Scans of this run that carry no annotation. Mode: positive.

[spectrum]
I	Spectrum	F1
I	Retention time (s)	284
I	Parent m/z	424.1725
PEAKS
170.1201 <100> / 194.0099 <1000> / 194.0386 <40> / 194.0602 <32> / 195.0101 <137> / 196.0110 <62> / 197.0622 <34> / 201.1277 <47>
208.0845 <35> / 210.0542 <38> / 213.0923 <31> / 215.1088 <34> / 218.0842 <40> / 225.0968 <110> / 227.0635 <38> / 237.0475 <45>
238.8687 <32> / 241.0833 <43> / 244.1129 <34> / 249.1086 <34> / 252.2386 <32> / 257.1860 <223> / 258.2014 <46> / 269.0056 <32>
281.0787 <90> / 283.1693 <37> / 298.1911 <33> / 321.2122 <35> / 324.1640 <32> / 325.1956 <41> / 327.1046 <34> / 358.1790 <42>
383.0727 <41> / 386.1345 <31> / 388.1890 <39> / 404.2024 <40>

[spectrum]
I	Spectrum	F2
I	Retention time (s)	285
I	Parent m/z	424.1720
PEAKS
170.1134 <113> / 179.0697 <143> / 181.1049 <373> / 184.0890 <152> / 194.0101 <1000> / 195.0222 <176> / 196.0107 <148> / 205.0954 <113>
207.9456 <118> / 209.0966 <145> / 211.0984 <166> / 214.9122 <173> / 220.0799 <146> / 234.0865 <124> / 237.0437 <139> / 237.0910 <521>
238.0981 <154> / 240.1177 <115> / 243.1250 <124> / 244.2017 <121> / 251.0700 <122> / 257.1828 <264> / 258.1481 <125> / 271.0993 <137>
281.0874 <125> / 282.0583 <172> / 299.0863 <131> / 299.2636 <115> / 316.1685 <137> / 343.1241 <136> / 357.0612 <151> / 366.1899 <157>
370.0949 <142> / 385.1382 <142> / 388.0971 <409> / 404.1278 <116>

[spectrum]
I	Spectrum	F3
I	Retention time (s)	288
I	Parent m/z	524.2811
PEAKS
171.0925 <28> / 174.1372 <31> / 181.0658 <40> / 182.0722 <62> / 197.0960 <343> / 198.1078 <37> / 204.1425 <25> / 206.1558 <59>
213.0908 <198> / 225.0927 <1000> / 226.0942 <158> / 233.0720 <43> / 238.0909 <24> / 265.1375 <31> / 277.0919 <53> / 305.1170 <34>
312.1969 <44> / 313.1117 <39> / 314.1319 <27> / 319.1352 <387> / 320.1357 <111> / 321.1305 <31> / 331.1332 <97> / 336.2003 <33>
337.1787 <38> / 338.1769 <28> / 354.2008 <30> / 360.1032 <26> / 383.1211 <28> / 384.8651 <26> / 387.1565 <24> / 418.2321 <51>
437.2373 <46> / 471.2421 <28> / 477.1812 <25> / 498.2604 <37>

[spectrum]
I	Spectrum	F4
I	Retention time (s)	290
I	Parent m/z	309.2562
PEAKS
171.0090 <79> / 176.0386 <83> / 182.1552 <762> / 183.1153 <50> / 183.1555 <60> / 184.1651 <70> / 187.1521 <59> / 195.0572 <72>
198.1248 <95> / 206.0797 <69> / 209.1664 <125> / 210.1483 <1000> / 211.1130 <199> / 211.1525 <214> / 212.1096 <111> / 212.1601 <76>
226.0807 <90> / 227.0614 <76> / 227.1132 <55> / 228.0739 <61> / 228.1046 <72> / 229.1223 <53> / 229.9386 <55> / 233.0993 <65>
245.1586 <74> / 254.1891 <49> / 256.1661 <67> / 258.0114 <79> / 261.0677 <99> / 274.9924 <74> / 279.1011 <48> / 279.1349 <53>
283.1040 <78> / 290.1917 <77> / 291.1052 <49> / 303.0648 <60>

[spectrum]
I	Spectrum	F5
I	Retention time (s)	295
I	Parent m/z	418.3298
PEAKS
183.1195 <10> / 194.1282 <11> / 197.0763 <11> / 201.1659 <16> / 203.1372 <11> / 208.1028 <12> / 213.0879 <36> / 213.1678 <13>
225.0884 <37> / 245.1555 <11> / 246.1275 <15> / 251.0338 <13> / 255.2045 <14> / 267.0989 <12> / 269.1536 <14> / 273.2189 <131>
274.2241 <16> / 283.2082 <15> / 285.0983 <27> / 296.0995 <11> / 300.2015 <13> / 301.2172 <32> / 303.1069 <11> / 324.1949 <19>
326.1935 <10> / 334.2263 <10> / 336.2674 <25> / 337.2528 <13> / 338.1555 <12> / 356.1303 <11> / 400.3173 <30> / 403.1423 <12>
413.1435 <19> / 416.2233 <16> / 416.3173 <21> / 418.3297 <1000>

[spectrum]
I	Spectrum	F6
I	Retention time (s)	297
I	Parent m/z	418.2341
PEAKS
170.0707 <23> / 177.0715 <28> / 183.1159 <20> / 185.0941 <26> / 195.0793 <68> / 195.1099 <23> / 197.0973 <22> / 197.1350 <21>
198.0742 <32> / 203.0161 <21> / 205.0648 <21> / 206.1514 <479> / 207.1565 <79> / 211.0699 <25> / 213.0898 <1000> / 214.0951 <111>
215.0968 <39> / 225.0887 <92> / 226.0933 <33> / 250.1566 <24> / 255.2062 <41> / 260.0581 <20> / 273.2171 <47> / 285.0987 <26>
294.1476 <23> / 303.1016 <22> / 411.1031 <20> / 418.2312 <47>

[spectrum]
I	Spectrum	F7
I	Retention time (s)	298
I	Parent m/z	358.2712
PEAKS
181.0641 <122> / 190.1550 <147> / 191.1414 <128> / 192.1088 <174> / 203.1142 <102> / 205.1102 <167> / 209.0991 <126> / 221.0354 <124>
225.0902 <404> / 231.1137 <131> / 243.1247 <124> / 244.1104 <1000> / 245.0887 <116> / 249.1956 <155> / 251.1035 <100> / 251.1463 <193>
251.9667 <102> / 252.2346 <336> / 253.0338 <110> / 258.0886 <136> / 259.1307 <102> / 260.1883 <138> / 265.2163 <102> / 274.1773 <135>
278.1536 <124> / 282.0531 <126> / 285.0939 <110> / 296.0856 <150> / 303.1367 <166> / 303.2026 <103> / 312.2088 <131> / 324.1171 <119>
326.1212 <109> / 341.1363 <172> / 356.0347 <102> / 358.2687 <512>

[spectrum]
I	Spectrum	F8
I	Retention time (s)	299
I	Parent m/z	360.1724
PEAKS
168.0843 <61> / 182.1914 <124> / 189.1698 <89> / 192.0935 <67> / 197.0390 <70> / 212.0807 <85> / 212.1599 <65> / 217.0910 <113>
218.1028 <63> / 219.0906 <66> / 225.0910 <157> / 228.0961 <100> / 229.0836 <67> / 242.0907 <83> / 243.1034 <280> / 243.8150 <69>
244.1101 <1000> / 244.2541 <85> / 244.7762 <60> / 245.1151 <343> / 247.0898 <80> / 250.1391 <97> / 251.9801 <90> / 252.2326 <150>
253.2321 <95> / 257.0945 <95> / 260.1530 <119> / 261.0247 <97> / 265.1004 <106> / 267.0938 <106> / 278.1490 <79> / 314.1977 <70>
315.1363 <85> / 342.2858 <80> / 358.2623 <74> / 360.1740 <368>

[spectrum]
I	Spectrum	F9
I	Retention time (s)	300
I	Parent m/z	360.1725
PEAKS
182.0890 <91> / 187.1092 <108> / 203.0817 <88> / 211.1266 <105> / 226.2218 <80> / 230.0204 <89> / 235.1141 <111> / 238.0998 <87>
239.1696 <90> / 243.1027 <168> / 244.1085 <1000> / 245.1181 <247> / 247.0796 <144> / 248.0699 <147> / 250.1582 <89> / 252.2354 <121>
252.9823 <84> / 253.0925 <75> / 263.1627 <92> / 264.1751 <83> / 267.0875 <197> / 269.1161 <73> / 270.1570 <89> / 297.1246 <81>
303.0915 <87> / 305.0773 <81> / 310.3487 <152> / 313.2063 <81> / 314.2208 <91> / 317.1328 <121> / 340.3041 <73> / 341.1102 <105>
341.1328 <86> / 351.1697 <110> / 358.2071 <169> / 360.1775 <363>

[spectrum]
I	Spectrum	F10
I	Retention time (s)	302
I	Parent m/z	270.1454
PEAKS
182.1098 <79> / 183.0668 <113> / 183.1146 <85> / 184.1259 <102> / 186.0284 <81> / 188.0427 <61> / 191.1393 <85> / 194.1044 <134>
195.0805 <77> / 195.1387 <1000> / 195.1720 <81> / 203.0737 <98> / 203.1111 <74> / 209.1548 <141> / 219.0627 <79> / 223.9445 <82>
224.0502 <152> / 225.0883 <87> / 227.0722 <79> / 232.1757 <78> / 235.0685 <52> / 237.0063 <82> / 238.1213 <72> / 239.9771 <113>
251.1477 <119> / 252.0438 <70> / 253.0556 <79> / 253.1037 <168> / 254.0348 <120> / 268.1675 <91> / 268.2021 <119>

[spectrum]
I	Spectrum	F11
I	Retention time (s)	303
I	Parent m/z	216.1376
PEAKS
183.9664 <71> / 198.1097 <87> / 216.1388 <1000>

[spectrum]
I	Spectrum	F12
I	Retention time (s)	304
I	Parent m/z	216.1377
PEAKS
185.1220 <105> / 199.0751 <68> / 216.1364 <1000>

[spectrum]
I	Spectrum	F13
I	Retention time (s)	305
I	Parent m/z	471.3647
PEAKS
214.0416 <22> / 216.1351 <79> / 218.1627 <26> / 225.0909 <33> / 225.1979 <169> / 226.1975 <61> / 227.0781 <22> / 227.1420 <26>
232.1642 <24> / 235.1260 <35> / 237.0883 <26> / 240.1898 <27> / 247.1772 <1000> / 248.1812 <245> / 256.1277 <43> / 265.1884 <84>
269.0772 <24> / 296.0888 <23> / 306.1458 <24> / 350.1460 <22> / 353.7037 <24> / 358.2088 <21> / 370.2694 <25> / 382.2465 <28>

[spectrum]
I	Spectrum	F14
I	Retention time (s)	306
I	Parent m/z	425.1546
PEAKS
163.0390 <86> / 179.0916 <88> / 182.1058 <67> / 202.1060 <70> / 209.1010 <99> / 211.0923 <71> / 212.0764 <72> / 213.0867 <83>
214.0976 <76> / 225.0913 <203> / 225.1935 <73> / 226.0909 <140> / 227.0672 <70> / 237.0871 <130> / 238.0943 <93> / 239.0426 <71>
241.1745 <99> / 249.0784 <83> / 269.1130 <76> / 282.1458 <71> / 285.1008 <86> / 287.0665 <136> / 293.2685 <85> / 297.0638 <92>
305.0999 <120> / 323.1699 <75> / 326.1887 <91> / 327.1223 <79> / 332.1375 <69> / 337.1030 <83> / 345.1994 <66> / 364.2090 <75>
387.0628 <66> / 391.1048 <89> / 404.2873 <78> / 425.1514 <1000>

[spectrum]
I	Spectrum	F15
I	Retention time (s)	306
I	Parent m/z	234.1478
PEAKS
187.0202 <98> / 189.0717 <97> / 190.0805 <88> / 205.1216 <97> / 206.1061 <107> / 214.1163 <94> / 215.0815 <138> / 216.0592 <97>
216.0881 <89> / 218.0971 <105> / 232.1130 <1000> / 232.2088 <115>

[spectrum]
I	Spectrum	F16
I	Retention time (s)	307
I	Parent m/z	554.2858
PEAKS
195.0785 <142> / 197.0923 <128> / 200.1443 <127> / 206.1516 <193> / 210.0786 <139> / 213.0872 <161> / 218.1534 <170> / 225.0919 <852>
226.0995 <158> / 227.1062 <138> / 237.0858 <238> / 279.1273 <133> / 306.1461 <145> / 312.1933 <281> / 313.1207 <195> / 317.1198 <146>
324.1958 <579> / 329.1105 <143> / 329.2099 <182> / 331.1302 <1000> / 332.1356 <194> / 342.2035 <188> / 347.1263 <132> / 419.1591 <150>
420.1640 <222> / 430.2403 <148> / 437.1665 <681> / 442.2037 <128> / 449.1346 <128> / 453.1705 <251> / 458.2253 <128> / 478.2731 <138>
493.1989 <130> / 504.1237 <142> / 537.2297 <175> / 554.2930 <418>

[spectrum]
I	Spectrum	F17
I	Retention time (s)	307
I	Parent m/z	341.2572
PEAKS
177.1009 <28> / 181.1062 <19> / 181.1462 <21> / 189.1243 <24> / 195.1189 <21> / 199.1430 <20> / 213.0931 <36> / 215.1457 <41>
217.0925 <25> / 225.1080 <44> / 226.1317 <24> / 226.2026 <30> / 228.0478 <20> / 232.1691 <35> / 234.1841 <21> / 235.2204 <80>
236.2185 <39> / 241.1216 <36> / 242.1510 <129> / 244.1657 <20> / 247.1145 <20> / 254.0681 <22> / 255.1074 <18> / 259.1804 <92>
260.1071 <198> / 260.1753 <33> / 261.1083 <34> / 265.1586 <28> / 277.1386 <20> / 284.1990 <40> / 285.0386 <18> / 285.1014 <38>
295.1827 <23> / 307.2163 <21> / 339.2159 <19> / 341.2577 <1000>

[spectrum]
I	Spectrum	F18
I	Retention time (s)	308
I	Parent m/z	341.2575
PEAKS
177.0532 <39> / 184.0070 <53> / 185.1001 <79> / 195.0446 <48> / 200.0379 <56> / 204.0533 <50> / 204.1348 <36> / 206.1115 <48>
213.0898 <50> / 213.1179 <41> / 213.1649 <59> / 215.1490 <39> / 216.0784 <35> / 217.0842 <41> / 224.0859 <38> / 225.0914 <51>
226.1735 <37> / 227.1147 <50> / 235.1535 <37> / 235.2162 <260> / 240.1875 <39> / 241.1263 <153> / 242.1518 <100> / 243.1578 <54>
257.1187 <36> / 259.1805 <100> / 260.1078 <94> / 260.1603 <40> / 260.1934 <46> / 262.1086 <50> / 270.0906 <40> / 283.1752 <42>
307.1949 <38> / 315.9915 <44> / 338.2151 <53> / 341.2561 <1000>

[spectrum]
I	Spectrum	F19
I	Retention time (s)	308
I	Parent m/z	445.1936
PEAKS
188.1368 <35> / 195.0752 <79> / 198.0675 <41> / 211.0661 <29> / 211.0919 <32> / 211.1571 <38> / 213.0895 <432> / 213.1240 <58>
214.0946 <31> / 233.1107 <1000> / 233.1823 <30> / 234.1112 <109> / 235.1051 <93> / 237.0813 <49> / 237.1016 <34> / 241.0874 <45>
265.1540 <41> / 270.0540 <29> / 283.0736 <29> / 298.1094 <31> / 302.1314 <36> / 322.0441 <39> / 329.1146 <32> / 334.1636 <31>
336.2544 <31> / 337.0217 <104> / 345.1712 <32> / 347.1208 <48> / 363.1218 <31> / 382.1824 <34> / 409.1788 <36> / 428.0930 <57>
428.1725 <33> / 429.0971 <33> / 443.0114 <30> / 443.2855 <91>

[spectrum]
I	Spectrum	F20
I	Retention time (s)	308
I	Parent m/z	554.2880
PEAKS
183.0771 <142> / 197.0960 <704> / 206.1543 <172> / 211.0757 <148> / 213.0918 <546> / 217.1543 <208> / 218.1586 <237> / 223.0777 <158>
225.0901 <692> / 241.0841 <231> / 242.1122 <201> / 243.0958 <137> / 250.9716 <176> / 253.0800 <135> / 308.2132 <144> / 314.1003 <173>
324.1945 <682> / 325.2003 <384> / 331.1310 <1000> / 332.1308 <195> / 348.1451 <141> / 356.1961 <166> / 365.0959 <221> / 370.0820 <138>
417.1921 <156> / 430.2327 <315> / 431.2585 <201> / 437.1702 <301> / 447.1672 <172> / 454.2702 <157> / 461.1730 <142> / 471.1904 <148>
511.1300 <166> / 536.2875 <183> / 537.2027 <214> / 554.2885 <262>

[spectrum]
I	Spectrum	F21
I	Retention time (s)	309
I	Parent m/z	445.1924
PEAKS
185.0646 <45> / 199.0781 <65> / 205.0998 <53> / 213.0915 <219> / 220.0794 <45> / 224.0517 <49> / 225.0907 <73> / 233.1113 <1000>
234.1105 <192> / 235.1171 <78> / 241.1046 <43> / 250.1178 <45> / 251.1046 <60> / 256.0105 <58> / 257.0533 <91> / 257.1895 <45>
260.0472 <80> / 270.0540 <47> / 271.2035 <47> / 273.1014 <45> / 292.1019 <56> / 297.0439 <46> / 299.6934 <46> / 300.2360 <52>
332.1834 <44> / 342.2190 <56> / 345.1845 <45> / 346.2385 <44> / 356.1700 <43> / 359.1739 <45> / 400.1012 <49> / 410.0717 <114>
427.2677 <51> / 442.2594 <59> / 442.3250 <55> / 443.3015 <70>

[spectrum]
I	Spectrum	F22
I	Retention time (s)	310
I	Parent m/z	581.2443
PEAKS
178.0884 <182> / 213.0935 <389> / 225.0878 <736> / 237.0864 <328> / 241.0899 <268> / 244.0777 <332> / 268.0392 <295> / 282.0588 <1000>
283.0617 <235> / 285.1833 <191> / 311.0555 <183> / 314.1382 <176> / 321.0833 <174> / 323.1459 <211> / 331.1295 <602> / 332.1475 <264>
337.1485 <222> / 354.1915 <257> / 355.0478 <171> / 358.0855 <303> / 376.0985 <991> / 377.1021 <213> / 388.0974 <663> / 388.1523 <240>
420.1473 <171> / 428.2363 <169> / 447.1830 <183> / 449.1728 <224> / 450.1820 <178> / 451.1772 <202> / 482.1389 <604> / 548.2721 <226>
549.2954 <191> / 563.2733 <182> / 563.3549 <178> / 579.3004 <259>

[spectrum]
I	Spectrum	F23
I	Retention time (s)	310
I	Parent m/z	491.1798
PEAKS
167.9905 <316> / 168.9950 <57> / 169.9866 <49> / 179.0850 <28> / 181.0589 <35> / 181.0990 <35> / 185.0976 <21> / 200.1472 <21>
207.1180 <25> / 210.0711 <21> / 214.0859 <21> / 218.1528 <427> / 219.1552 <72> / 225.0902 <1000> / 226.0917 <232> / 227.1046 <52>
235.0935 <25> / 243.0966 <33> / 244.0469 <21> / 244.1108 <52> / 245.1082 <25> / 253.0825 <25> / 268.0210 <29> / 277.0487 <24>
286.0349 <76> / 309.2276 <25> / 324.1932 <97> / 331.0050 <20> / 349.1318 <24> / 372.1567 <26> / 391.1889 <35> / 392.0753 <408>
393.0760 <159> / 394.0734 <72> / 394.2056 <21> / 408.1555 <22>

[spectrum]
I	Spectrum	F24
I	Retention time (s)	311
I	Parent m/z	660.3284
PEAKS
197.0928 <116> / 206.1540 <133> / 213.0886 <218> / 225.0878 <284> / 227.1212 <183> / 241.0783 <135> / 268.0985 <160> / 281.0961 <121>
304.1904 <123> / 307.2757 <116> / 312.1936 <318> / 313.1982 <114> / 324.1911 <354> / 329.2172 <131> / 331.1295 <1000> / 332.1351 <114>
357.1987 <178> / 365.1116 <123> / 376.1693 <116> / 383.2251 <125> / 387.1363 <123> / 400.1202 <128> / 418.2408 <243> / 419.1574 <235>
437.1763 <399> / 438.1762 <270> / 446.2472 <124> / 448.2469 <190> / 536.2632 <217> / 537.1902 <115> / 543.2110 <343> / 642.3698 <159>
643.2405 <140> / 645.1616 <161> / 657.3883 <187> / 660.3306 <873>

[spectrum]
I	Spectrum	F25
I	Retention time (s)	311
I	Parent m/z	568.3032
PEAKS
179.0888 <43> / 195.0778 <47> / 197.0940 <173> / 212.0816 <48> / 213.0885 <164> / 225.0924 <635> / 226.0935 <114> / 227.1153 <50>
230.1631 <51> / 250.1027 <47> / 257.1143 <86> / 287.0952 <50> / 310.1722 <77> / 313.1300 <68> / 317.0687 <48> / 324.1937 <551>
325.1968 <194> / 331.1339 <189> / 332.1436 <100> / 338.2089 <118> / 343.1260 <61> / 349.1781 <49> / 357.2083 <55> / 388.1015 <66>
419.1677 <149> / 420.1728 <141> / 421.1704 <106> / 424.0933 <52> / 437.1719 <1000> / 438.1724 <160> / 449.1642 <61> / 536.2774 <175>
537.2721 <86> / 548.2985 <44> / 565.3570 <52> / 566.3054 <78>

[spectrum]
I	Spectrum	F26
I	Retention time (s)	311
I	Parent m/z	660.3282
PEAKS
181.1103 <165> / 195.0774 <158> / 211.0732 <171> / 213.0906 <442> / 214.1591 <171> / 220.1550 <150> / 237.0878 <204> / 243.0958 <217>
252.2378 <170> / 267.1123 <152> / 312.1968 <535> / 314.1330 <158> / 324.1931 <361> / 329.1226 <305> / 331.1377 <1000> / 332.1389 <184>
337.0997 <224> / 343.2005 <160> / 350.1489 <173> / 354.2088 <194> / 390.0125 <150> / 393.4402 <166> / 418.2262 <240> / 421.6601 <179>
432.1915 <183> / 437.1727 <884> / 438.1772 <310> / 448.2443 <290> / 449.1651 <250> / 457.1906 <148> / 510.2922 <165> / 536.2800 <210>
543.1712 <153> / 543.2262 <161> / 555.2076 <235> / 660.3302 <546>

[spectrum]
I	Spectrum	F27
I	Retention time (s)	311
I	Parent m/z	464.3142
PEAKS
167.9941 <32> / 181.0900 <31> / 182.1910 <50> / 189.0872 <31> / 195.0846 <48> / 213.0916 <1000> / 213.1335 <37> / 214.0941 <144>
219.1547 <33> / 225.0913 <70> / 226.0949 <47> / 232.9768 <39> / 244.0871 <37> / 252.2311 <710> / 253.0871 <41> / 259.1440 <40>
274.1256 <31> / 300.0622 <52> / 302.0872 <40> / 308.1633 <39> / 311.1874 <44> / 315.0750 <33> / 331.1290 <35> / 333.1220 <51>
342.1296 <37> / 349.1246 <54> / 374.1334 <35> / 382.1104 <31> / 388.1550 <42> / 402.1982 <37> / 419.0935 <37> / 422.2327 <37>
425.2140 <37> / 437.1719 <47> / 449.1725 <123> / 464.3123 <86>

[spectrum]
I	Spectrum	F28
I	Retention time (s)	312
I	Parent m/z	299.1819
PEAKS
175.9926 <128> / 177.0863 <133> / 180.0934 <104> / 181.0986 <122> / 193.1002 <78> / 194.1073 <110> / 198.1451 <91> / 199.1368 <118>
202.0937 <145> / 205.0891 <125> / 208.0318 <186> / 212.1447 <92> / 213.1270 <86> / 215.1803 <84> / 216.0922 <101> / 223.1146 <186>
223.9514 <143> / 225.0932 <148> / 228.1727 <113> / 235.0435 <112> / 235.0838 <91> / 241.1533 <91> / 250.1401 <110> / 252.0403 <118>
252.1168 <109> / 254.1163 <160> / 255.0421 <103> / 255.1036 <186> / 280.1697 <86> / 280.1970 <199> / 281.1851 <630> / 282.1953 <302>
283.1905 <127> / 297.2252 <436> / 297.3021 <116> / 299.1839 <1000>

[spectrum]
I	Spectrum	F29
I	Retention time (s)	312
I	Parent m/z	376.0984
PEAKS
169.1001 <269> / 173.0937 <126> / 178.0897 <168> / 179.0881 <212> / 181.0586 <206> / 182.0736 <708> / 193.1299 <114> / 197.0948 <777>
197.1440 <141> / 198.0981 <165> / 209.1358 <122> / 217.0898 <218> / 225.0160 <114> / 225.0882 <116> / 231.0878 <116> / 237.1643 <194>
240.9900 <144> / 242.0958 <150> / 243.1081 <286> / 244.1125 <1000> / 245.1121 <277> / 251.1067 <119> / 251.1767 <131> / 253.0846 <145>
260.1121 <184> / 265.1251 <114> / 297.1220 <144> / 302.0735 <122> / 303.1062 <197> / 314.1129 <159> / 321.2139 <126> / 326.0838 <116>
331.1191 <175> / 343.1761 <151> / 364.1263 <166> / 374.2036 <191>

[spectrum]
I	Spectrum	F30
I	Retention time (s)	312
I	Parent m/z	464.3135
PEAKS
185.0926 <71> / 195.0797 <127> / 199.1466 <60> / 210.1020 <57> / 213.0901 <984> / 214.0906 <217> / 215.0958 <115> / 225.0909 <100>
233.0692 <68> / 237.0909 <75> / 247.1086 <59> / 250.9725 <57> / 252.2301 <1000> / 253.2375 <134> / 265.0921 <56> / 269.1867 <61>
299.2312 <77> / 305.1294 <73> / 306.1100 <83> / 310.1209 <56> / 315.0635 <84> / 331.1274 <77> / 338.2031 <71> / 349.1201 <86>
350.1067 <57> / 362.1562 <57> / 364.1968 <63> / 367.1237 <58> / 369.1838 <99> / 383.1520 <69> / 439.6641 <67> / 446.2135 <57>
447.1448 <61> / 449.1841 <101> / 450.3571 <63> / 462.2003 <62>

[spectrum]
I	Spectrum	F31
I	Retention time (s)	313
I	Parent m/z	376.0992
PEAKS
179.0913 <184> / 181.0725 <101> / 182.0699 <333> / 195.0733 <208> / 195.1106 <95> / 196.0904 <106> / 197.0963 <447> / 198.0971 <90>
205.0993 <106> / 211.0777 <104> / 211.1244 <109> / 213.0831 <111> / 215.0897 <139> / 225.0909 <358> / 242.1125 <99> / 244.0806 <95>
244.1097 <1000> / 245.0920 <417> / 260.1024 <154> / 261.1055 <107> / 262.1173 <91> / 291.1185 <106> / 292.1271 <142> / 293.1743 <104>
296.1931 <102> / 297.2122 <90> / 314.2114 <89> / 325.1386 <92> / 339.1964 <136> / 357.2061 <102> / 358.1528 <103> / 359.1469 <159>
360.0976 <100> / 360.1722 <156> / 361.1747 <149> / 374.2231 <93>

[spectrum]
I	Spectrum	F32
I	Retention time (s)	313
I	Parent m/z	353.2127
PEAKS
173.1432 <99> / 179.1095 <102> / 189.1291 <114> / 207.1225 <92> / 214.1263 <102> / 231.1339 <100> / 231.2093 <145> / 237.0910 <148>
241.1954 <90> / 242.0897 <166> / 244.1010 <89> / 244.1499 <109> / 245.2249 <105> / 250.1392 <114> / 253.0853 <298> / 253.1628 <122>
254.0941 <247> / 254.1268 <116> / 255.2108 <98> / 256.1745 <127> / 257.2214 <146> / 260.9562 <112> / 270.0287 <97> / 271.1888 <157>
272.0987 <112> / 272.2003 <92> / 273.2157 <156> / 275.1081 <125> / 281.1873 <97> / 282.1606 <92> / 289.2105 <114> / 291.2203 <89>
307.2084 <1000> / 308.2097 <122> / 319.2766 <102> / 353.2180 <568>

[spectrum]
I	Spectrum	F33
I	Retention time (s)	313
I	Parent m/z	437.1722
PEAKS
182.0692 <163> / 190.1157 <201> / 192.1009 <170> / 195.0786 <214> / 196.0843 <196> / 197.0601 <214> / 210.0639 <419> / 211.0756 <159>
218.0749 <230> / 220.1183 <187> / 225.0852 <199> / 226.0942 <488> / 227.1071 <409> / 232.1378 <199> / 237.0825 <243> / 237.1236 <159>
258.1464 <152> / 263.0644 <177> / 267.1051 <197> / 278.0995 <181> / 280.1131 <152> / 295.1388 <183> / 301.0575 <187> / 313.1128 <430>
329.1205 <594> / 331.1285 <629> / 332.1331 <159> / 338.1518 <207> / 343.1308 <291> / 344.6547 <152> / 355.1867 <192> / 388.2323 <194>
417.1609 <230> / 419.1637 <1000> / 420.1657 <369> / 437.1697 <673>

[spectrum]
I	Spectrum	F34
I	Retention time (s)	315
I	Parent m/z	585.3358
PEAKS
197.0987 <57> / 202.1049 <491> / 216.1223 <888> / 217.1229 <138> / 225.0987 <82> / 228.1229 <57> / 237.0933 <69> / 242.1501 <53>
249.1429 <63> / 255.1650 <64> / 262.0714 <63> / 265.0849 <86> / 270.0643 <74> / 298.1949 <84> / 324.2154 <487> / 325.2173 <76>
326.2209 <73> / 327.2018 <76> / 330.1685 <66> / 331.1872 <111> / 332.1820 <110> / 336.2122 <74> / 343.1332 <116> / 343.1953 <57>
352.1879 <55> / 363.0957 <56> / 371.2144 <1000> / 372.2174 <319> / 377.1614 <55> / 390.1069 <55> / 397.2285 <103> / 419.1847 <55>
437.1731 <63> / 451.5021 <66> / 483.1448 <59> / 567.2153 <147>

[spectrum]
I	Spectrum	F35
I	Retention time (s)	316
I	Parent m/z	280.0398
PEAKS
179.0378 <37> / 192.0917 <39> / 195.1518 <40> / 197.0987 <66> / 202.0767 <127> / 203.0871 <202> / 205.0980 <87> / 205.1221 <61>
207.1125 <37> / 207.9747 <44> / 208.1147 <41> / 208.1311 <43> / 218.0968 <46> / 220.0379 <36> / 224.0532 <45> / 226.1280 <36>
229.1055 <164> / 231.0867 <40> / 231.2134 <46> / 235.0350 <50> / 235.0746 <48> / 236.1338 <38> / 247.0731 <385> / 247.1632 <46>
247.2485 <34> / 248.0690 <50> / 251.0378 <47> / 252.0423 <65> / 252.1045 <38> / 261.1871 <40> / 262.0304 <52> / 262.0959 <34>
263.1017 <43> / 264.0678 <35> / 278.2132 <70> / 280.0400 <1000>

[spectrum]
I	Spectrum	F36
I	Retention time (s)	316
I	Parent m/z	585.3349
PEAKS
197.0948 <30> / 202.1047 <197> / 203.1283 <29> / 206.1539 <37> / 216.1232 <1000> / 217.1237 <142> / 218.1565 <30> / 225.0893 <131>
242.0832 <41> / 242.1390 <86> / 256.0390 <29> / 280.0531 <30> / 298.1391 <30> / 324.2118 <186> / 325.2177 <36> / 327.1929 <59>
329.2081 <41> / 331.1530 <36> / 331.2198 <48> / 332.1314 <42> / 343.1250 <29> / 347.1244 <33> / 348.1059 <44> / 360.1207 <66>
371.2162 <443> / 372.2232 <76> / 397.2353 <35> / 398.2349 <37> / 487.1985 <51> / 525.2980 <30> / 549.2072 <36> / 561.2809 <36>
567.2099 <42> / 568.2252 <41> / 582.3525 <33> / 585.3287 <86>

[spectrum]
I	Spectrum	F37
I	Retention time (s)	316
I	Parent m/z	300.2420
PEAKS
163.8233 <5> / 182.9976 <6> / 193.1028 <9> / 197.1292 <5> / 199.1453 <12> / 200.0641 <5> / 201.1372 <17> / 214.0030 <6>
216.1551 <6> / 218.1635 <249> / 219.1669 <101> / 220.1110 <10> / 224.1637 <5> / 229.1006 <8> / 233.1350 <6> / 239.1424 <7>
243.1465 <7> / 245.0202 <5> / 246.7440 <6> / 253.1899 <6> / 255.2090 <7> / 266.1519 <7> / 272.1331 <6> / 283.1800 <6>
285.0602 <7> / 298.2491 <6> / 300.2419 <1000>

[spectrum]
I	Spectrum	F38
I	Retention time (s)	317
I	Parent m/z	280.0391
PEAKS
165.0688 <45> / 177.1322 <59> / 183.1227 <45> / 189.0518 <43> / 191.0856 <132> / 195.1215 <65> / 199.0586 <44> / 201.1304 <62>
202.0769 <120> / 203.0858 <60> / 210.1256 <50> / 211.0996 <44> / 215.0630 <65> / 215.0803 <122> / 216.0840 <104> / 219.0783 <107>
223.0519 <51> / 224.0538 <53> / 229.1007 <44> / 232.1726 <70> / 233.1317 <47> / 234.0460 <79> / 235.0775 <44> / 237.2079 <47>
241.9610 <48> / 243.0812 <172> / 244.0895 <91> / 245.0932 <47> / 247.0733 <248> / 252.0439 <121> / 253.8998 <49> / 261.0882 <104>
261.1279 <54> / 278.1853 <139> / 278.2867 <57> / 280.0403 <1000>

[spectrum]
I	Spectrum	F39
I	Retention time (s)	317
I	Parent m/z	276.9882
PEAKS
170.0937 <259> / 174.1301 <195> / 179.0647 <207> / 182.1007 <191> / 183.0733 <159> / 183.1151 <175> / 199.1108 <120> / 202.0788 <325>
204.0974 <141> / 205.1016 <135> / 209.1160 <157> / 213.0697 <177> / 215.0835 <1000> / 219.0680 <115> / 222.1212 <137> / 223.9470 <137>
231.0737 <165> / 232.2189 <169> / 233.0935 <153> / 243.0293 <143> / 243.0828 <506> / 243.9810 <135> / 244.0889 <94> / 246.0907 <237>
251.0363 <175> / 252.0533 <189> / 258.0021 <135> / 262.0902 <159> / 274.2701 <201> / 275.1487 <98>

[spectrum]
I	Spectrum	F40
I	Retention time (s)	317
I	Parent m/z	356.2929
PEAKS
164.0533 <144> / 170.0692 <144> / 179.0902 <258> / 185.0925 <224> / 195.0847 <180> / 195.1042 <151> / 196.2115 <169> / 197.0597 <151>
200.1525 <345> / 207.0073 <133> / 209.9936 <122> / 213.0910 <1000> / 213.9596 <185> / 214.0928 <169> / 215.1413 <389> / 226.0993 <149>
231.1855 <129> / 255.2130 <116> / 256.0739 <135> / 256.1425 <140> / 259.2310 <184> / 265.1633 <129> / 267.1130 <127> / 272.1072 <129>
273.2140 <158> / 275.1207 <133> / 281.1284 <135> / 282.1325 <162> / 285.1879 <118> / 295.9919 <136> / 303.1250 <133> / 307.2094 <151>
314.2259 <127> / 319.1091 <185> / 332.0223 <176> / 354.2983 <140>

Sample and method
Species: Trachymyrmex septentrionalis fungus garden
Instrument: maXis
Method: C18 reversed phase, ESI, maXis Q-TOF
Extract: dichloromethane/methanol
Material: fungus garden
Data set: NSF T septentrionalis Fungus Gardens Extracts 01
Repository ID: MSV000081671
